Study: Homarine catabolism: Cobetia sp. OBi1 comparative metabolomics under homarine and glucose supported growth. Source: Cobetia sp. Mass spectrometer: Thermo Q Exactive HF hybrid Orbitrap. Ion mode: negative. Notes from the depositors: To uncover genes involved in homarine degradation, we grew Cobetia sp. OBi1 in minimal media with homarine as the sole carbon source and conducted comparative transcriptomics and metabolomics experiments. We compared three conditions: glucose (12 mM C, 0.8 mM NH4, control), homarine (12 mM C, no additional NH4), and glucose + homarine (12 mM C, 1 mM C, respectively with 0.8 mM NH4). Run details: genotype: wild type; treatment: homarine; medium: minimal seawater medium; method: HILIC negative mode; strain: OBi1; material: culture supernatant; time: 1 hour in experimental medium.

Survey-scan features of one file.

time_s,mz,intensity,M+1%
476,227.997,2.7e5,-
476,120.056,2.5e5,-
476,130.040,2.2e5,-
476,131.036,2.1e5,-
476,118.040,2.1e5,-
476,157.051,2.0e5,-
476,107.043,1.9e5,-
476,346.957,1.9e5,-
476,79.956,1.8e5,-
476,171.067,1.6e5,-
476,105.045,1.6e5,-
476,159.067,1.3e5,-
476,433.073,1.3e5,-
476,205.007,1.1e5,-
476,173.083,1.0e5,-
476,177.078,9.4e4,-
476,144.056,8.0e4,-
476,172.062,7.7e4,-
476,198.079,7.7e4,-
476,223.007,7.6e4,-
476,132.029,7.2e4,-
476,100.052,6.8e4,-
476,188.994,6.7e4,-
476,215.093,6.5e4,-
476,166.050,5.7e4,-
476,264.019,4.7e4,-
477,305.013,1.0e5,-
477,196.991,9.2e4,-
477,95.032,7.5e4,-
477,212.019,6.6e4,-
477,195.906,5.5e4,-
478,229.108,5.8e4,-
479,190.503,9.0e4,-
479,183.495,5.4e4,-
480,227.624,6.8e4,-
480,102.019,6.5e4,-
480,250.145,6.0e4,-
480,87.019,5.6e4,-
481,256.029,2.8e5,-
481,113.035,1.9e5,-
481,61.998,1.4e5,-
481,149.986,1.0e5,-
481,110.024,8.5e4,-
481,149.045,7.1e4,-
481,311.986,6.9e4,-
481,193.974,6.8e4,-
481,221.046,6.5e4,-
481,184.991,5.9e4,-
481,173.990,5.8e4,-
481,149.060,5.3e4,-
481,115.003,5.3e4,-
481,174.962,5.1e4,-
482,109.991,2.2e5,-
482,155.046,1.0e5,-
482,272.884,6.1e4,-
482,247.987,5.4e4,-
482,162.030,4.8e4,-
483,116.934,5.7e4,-
484,244.029,1.6e5,-
484,188.093,8.7e4,-
484,93.045,7.4e4,-
484,299.067,6.8e4,-
484,61.004,5.5e4,-
484,179.997,5.1e4,-
484,160.001,5.1e4,-
485,195.983,1.4e5,-
485,137.035,1.4e5,-
485,139.998,6.6e4,-
486,194.940,9.7e4,-
486,126.904,7.3e4,-
486,212.938,5.8e4,-
487,232.925,2.6e5,-
487,121.051,2.3e5,-
487,118.040,1.7e5,-
487,133.051,1.5e5,-
487,114.935,7.1e4,-
487,198.079,6.8e4,-
487,61.036,6.7e4,-
487,157.086,7.8e4,-
487,221.155,6.7e4,-
488,114.019,1.4e5,-
488,139.022,1.1e5,-
488,402.000,8.9e4,-
488,134.072,6.9e4,-
488,200.997,5.7e4,-
489,122.035,1.1e5,-
489,170.996,8.2e4,-
489,166.050,5.9e4,-
490,82.029,3.1e5,-
490,92.024,2.4e5,-
490,123.056,2.1e5,-
490,113.035,2.1e5,-
490,65.013,2.1e5,-
490,163.062,2.0e5,-
490,136.051,1.8e5,-
490,202.499,1.7e5,-
490,97.040,9.1e4,-
490,201.077,6.9e4,-
490,230.494,6.5e4,-
490,121.040,6.0e4,-
492,216.005,1.2e5,-
492,253.884,1.1e5,-
492,256.880,8.8e4,-
492,117.018,6.0e4,-
492,406.903,5.8e4,-
493,410.838,1.0e5,-
493,304.681,9.9e4,-
493,339.000,8.1e4,-
493,306.679,8.0e4,-
493,210.018,7.5e4,-
493,129.055,6.5e4,-
493,114.935,5.6e4,-
493,95.032,5.0e4,-
494,182.825,1.1e5,-
494,61.027,7.6e4,-
494,340.998,7.6e4,-
494,180.842,7.0e4,-
494,171.102,5.9e4,-
495,179.997,1.4e5,-
497,305.050,1.8e5,-
497,123.451,5.1e4,-
498,255.882,1.2e5,-
498,178.844,8.5e4,-
498,262.023,5.0e4,-
499,152.020,3.2e5,24
499,105.045,1.8e5,-
499,169.849,1.0e5,-
499,333.860,7.2e4,-
499,194.032,6.2e4,-
499,302.683,5.9e4,-
500,190.991,5.5e4,-
501,113.060,7.9e4,-
502,93.034,2.8e5,-
502,210.060,2.8e5,-
502,78.966,1.3e5,-
502,199.170,1.3e5,-
502,221.046,8.1e4,-
502,74.024,6.8e4,-
502,146.072,6.6e4,-
502,93.020,6.3e4,-
502,93.017,5.7e4,-
503,141.001,2.1e5,-
503,256.029,1.7e5,-
503,108.045,1.2e5,-
503,151.026,8.7e4,-
503,175.021,7.1e4,-
503,72.008,6.9e4,-
503,166.984,6.9e4,-
503,167.851,6.4e4,-
503,82.960,6.4e4,-
503,166.050,6.1e4,-
503,341.963,5.9e4,-
503,283.630,5.8e4,-
503,171.102,5.5e4,-
503,149.060,5.2e4,-
503,136.012,1.7e5,-
503,115.003,5.4e4,-
504,169.993,2.0e5,-
504,197.999,1.2e5,-
504,336.328,1.2e5,-
504,68.024,7.8e4,-
504,227.058,7.6e4,-
505,146.045,8.0e4,-
505,173.082,6.3e4,-
505,153.997,5.9e4,-
505,61.027,5.7e4,-
507,186.078,1.7e5,-
507,198.079,9.2e4,-
507,331.029,7.7e4,-
507,138.984,6.4e4,-
508,100.039,8.0e4,-
508,184.991,6.2e4,-
508,448.181,5.6e4,-
508,96.969,5.0e4,-
509,125.035,1.6e5,-
510,317.065,7.1e4,-
510,114.935,6.9e4,-
511,239.096,5.4e4,-
512,269.046,8.9e4,-
512,217.108,7.7e4,-
512,159.968,7.1e4,-
512,413.054,5.5e4,-
513,124.121,4.1e5,-
513,116.034,3.0e5,-
513,389.930,2.5e5,-
513,311.953,2.5e5,-
513,141.001,2.1e5,-
513,79.956,2.0e5,-
513,61.027,6.5e4,-
513,177.966,5.7e4,-
513,212.938,5.2e4,-
513,298.963,5.1e4,-
514,214.080,3.3e5,-
514,310.903,1.4e5,-
514,138.985,1.1e5,-
514,398.068,8.5e4,-
514,337.907,6.8e4,-
514,149.060,5.6e4,-
514,212.237,5.2e4,-
515,61.017,2.1e5,-
515,105.018,1.5e5,-
515,189.981,8.1e4,-
515,218.015,6.8e4,-
515,169.098,6.8e4,-
516,157.086,5.2e4,-
517,128.009,6.8e4,-
517,139.014,6.2e4,-
518,174.954,2.4e5,-
518,114.935,9.8e4,-
518,192.992,9.8e4,-
518,227.623,9.1e4,-
518,184.991,9.0e4,-
518,292.892,8.5e4,-
518,285.044,8.5e4,-
518,212.133,7.8e4,-
518,127.076,7.4e4,-
518,406.903,6.8e4,-
518,215.083,4.7e4,-
518,143.034,1.6e5,-
518,239.096,6.7e4,-
518,61.011,6.3e4,-
519,215.997,1.1e5,-
519,489.036,8.1e4,-
520,171.067,2.7e5,-
520,148.051,2.6e5,-
520,105.045,2.5e5,-
520,134.035,2.3e5,-
520,65.997,1.7e5,-
520,111.055,1.5e5,-
520,138.067,1.3e5,-
520,111.019,9.8e4,-
520,108.056,6.5e4,-
520,61.036,5.9e4,-
520,112.039,5.2e4,-
522,230.013,3.3e5,-
522,130.040,2.8e5,-
522,157.051,2.3e5,-
522,118.040,2.1e5,-
522,144.056,1.2e5,-
522,116.024,8.0e4,-
523,87.019,6.7e4,-
524,61.017,2.4e5,-
524,233.924,5.5e4,-
524,215.093,5.0e4,-
525,187.062,9.2e4,-
525,235.922,8.4e4,-
526,149.045,2.6e5,-
526,168.836,1.5e5,-
526,67.029,7.9e4,-
526,186.023,6.4e4,-
526,134.864,5.6e4,-
526,102.019,5.1e4,-
527,68.013,3.2e5,-
527,66.009,3.1e5,-
527,136.051,2.9e5,-
527,120.056,2.7e5,-
527,82.029,2.7e5,-
527,163.062,2.5e5,-
527,133.051,2.4e5,-
527,170.833,2.4e5,-
527,131.036,2.3e5,-
527,123.056,2.1e5,-
527,122.035,2.1e5,-
527,150.067,1.9e5,-
527,121.051,1.9e5,-
527,147.067,1.8e5,-
527,110.035,1.7e5,-
527,95.024,1.7e5,-
527,186.078,1.7e5,-
527,159.067,1.6e5,-
527,107.024,1.6e5,-
527,175.062,1.3e5,-
527,93.008,1.1e5,-
527,364.890,1.1e5,-
527,202.073,1.0e5,-
527,177.078,9.7e4,-
527,198.078,8.9e4,-
527,173.083,8.8e4,-
527,161.083,8.6e4,-
527,190.073,7.8e4,-
527,134.072,7.5e4,-
527,366.887,6.4e4,-
527,121.040,6.4e4,-
527,119.024,6.3e4,-
527,246.058,6.2e4,-
527,183.067,6.1e4,-
527,152.046,6.1e4,-
527,69.008,5.6e4,-
528,295.051,2.3e5,-
528,92.927,2.0e5,-
528,94.924,1.4e5,-
528,135.044,1.2e5,-
528,167.836,1.1e5,-
528,146.072,1.0e5,-
528,135.894,7.0e4,-
529,288.910,3.3e5,-
529,214.081,3.2e5,-
529,98.966,2.5e5,-
529,169.834,1.5e5,-
529,94.992,7.3e4,-
529,328.169,6.6e4,-
529,130.956,6.6e4,-
529,171.831,6.1e4,-
529,119.946,5.4e4,-
530,209.934,2.8e5,21
530,136.891,1.9e5,-
530,297.048,7.7e4,-
530,96.008,7.1e4,-
531,177.981,2.6e5,-
531,107.043,1.5e5,-
531,287.912,1.1e5,-
531,212.929,8.7e4,-
531,174.828,8.3e4,-
531,114.935,4.7e4,-
532,179.035,3.2e5,-
532,246.008,1.1e5,-
532,132.867,9.5e4,-
532,78.918,5.2e4,-
533,93.044,1.9e5,-
533,227.625,8.3e4,-
533,149.986,6.8e4,-
533,336.899,5.7e4,-
534,172.830,1.6e5,-
534,61.027,7.2e4,-
535,250.146,4.9e4,-
537,82.960,3.0e5,-
537,61.003,8.1e4,-
537,244.941,8.1e4,-
538,120.944,1.4e5,-
538,81.964,5.7e4,-
538,217.997,5.3e4,-
539,112.971,1.7e5,-
539,371.058,7.7e4,-
539,164.035,6.9e4,-
539,212.132,6.2e4,-
539,211.505,6.0e4,-
539,200.997,4.8e4,-
540,182.994,1.6e5,-
540,286.938,1.1e5,-
540,440.897,1.0e5,-
540,125.035,9.6e4,-
540,285.941,9.2e4,-
540,230.050,6.6e4,-
540,149.060,5.6e4,-
541,123.901,1.0e5,-
541,364.916,8.5e4,-
541,212.018,7.1e4,-
541,201.077,6.5e4,-
541,125.899,5.4e4,-
541,160.937,5.4e4,-
541,221.046,5.0e4,-
541,113.024,4.7e4,-
542,61.001,3.0e5,-
542,135.029,2.6e5,-
542,238.089,4.9e4,-
543,189.933,1.5e5,-
543,148.113,9.8e4,-
543,248.080,9.0e4,-
543,95.951,8.9e4,-
543,143.071,5.2e4,-
543,120.093,4.8e4,-
544,132.029,1.9e5,-
544,134.072,8.0e4,-
544,337.907,4.8e4,-
545,121.099,1.8e5,-
545,183.983,1.3e5,-
545,187.935,1.3e5,-
546,167.013,5.4e4,-
546,62.984,4.8e4,-
547,157.051,1.8e5,-
547,198.079,1.1e5,-
547,146.072,1.1e5,-
547,67.029,9.7e4,-
547,190.073,6.0e4,-
547,249.970,5.6e4,-
548,233.115,1.0e5,-
548,169.098,5.6e4,-
550,259.074,1.6e5,-
550,142.014,7.0e4,-
550,239.096,4.8e4,-
550,77.969,1.5e5,-
550,317.065,6.7e4,-
550,61.011,5.8e4,-
550,326.188,5.0e4,-
550,311.903,4.8e4,-
550,133.984,4.7e4,-
552,244.029,8.8e4,-
552,184.503,8.3e4,-
552,61.005,7.6e4,-
552,100.039,6.2e4,-
553,200.002,5.9e4,-
554,61.017,1.7e5,-
554,258.922,6.0e4,-
555,123.453,5.0e4,-
556,118.040,2.3e5,-
556,159.066,1.8e5,-
556,173.082,1.5e5,-
556,144.056,7.6e4,-
556,187.062,7.0e4,-
556,67.029,6.2e4,-
